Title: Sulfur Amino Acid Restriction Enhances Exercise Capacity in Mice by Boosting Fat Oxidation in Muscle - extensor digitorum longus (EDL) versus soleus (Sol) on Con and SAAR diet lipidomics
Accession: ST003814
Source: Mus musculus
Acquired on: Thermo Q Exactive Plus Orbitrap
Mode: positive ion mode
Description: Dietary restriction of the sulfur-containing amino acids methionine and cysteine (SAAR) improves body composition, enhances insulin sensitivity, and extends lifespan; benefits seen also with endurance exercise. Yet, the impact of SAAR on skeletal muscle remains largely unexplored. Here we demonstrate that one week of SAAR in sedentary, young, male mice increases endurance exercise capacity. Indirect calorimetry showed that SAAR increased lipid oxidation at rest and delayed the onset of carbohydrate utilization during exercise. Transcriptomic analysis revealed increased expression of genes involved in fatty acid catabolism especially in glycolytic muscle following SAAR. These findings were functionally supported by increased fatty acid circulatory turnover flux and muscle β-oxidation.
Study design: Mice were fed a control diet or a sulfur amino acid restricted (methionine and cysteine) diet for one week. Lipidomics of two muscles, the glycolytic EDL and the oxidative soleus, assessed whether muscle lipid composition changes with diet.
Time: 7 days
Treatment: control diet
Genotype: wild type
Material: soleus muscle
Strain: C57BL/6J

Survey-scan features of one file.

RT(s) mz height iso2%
1182 942.846 7.1e7 22
1182 956.862 3.9e7 24
1182 834.754 1.2e7 16
1187 954.846 8.5e6 -
1188 968.862 3.9e7 24
1188 982.878 1.8e7 27
1188 796.738 6.3e6 13
1188 601.518 4.2e6 -
1188 599.502 4.1e6 -
1189 898.785 7.1e8 21
1189 860.769 2.9e7 17
1189 980.862 3.3e6 -
1191 822.753 1.8e8 16
1191 892.832 2.3e7 19
1191 906.845 1.3e7 21
1191 878.816 3.8e6 23
1194 886.784 3.5e7 21
1194 922.783 3.2e7 -
1194 549.487 5.3e6 5
1195 848.770 7.1e8 19
1195 918.846 6.5e7 22
1195 932.862 3.6e7 21
1195 924.799 2.9e7 -
1195 904.830 1.3e7 -
1196 948.799 1.3e7 -
1196 931.850 8.8e6 -
1198 575.502 1.0e7 7
1199 912.799 3.5e6 30
1201 874.785 8.5e8 20
1201 944.862 6.7e7 23
1201 958.877 3.7e7 24
1202 836.769 4.7e6 -
1208 601.518 7.8e6 5
1209 900.801 8.6e8 21
1209 970.878 5.1e7 24
1209 984.894 2.1e7 25
1210 982.878 5.6e6 -
1212 862.785 2.9e7 19
1213 926.815 1.0e8 21
1213 824.769 4.0e7 17
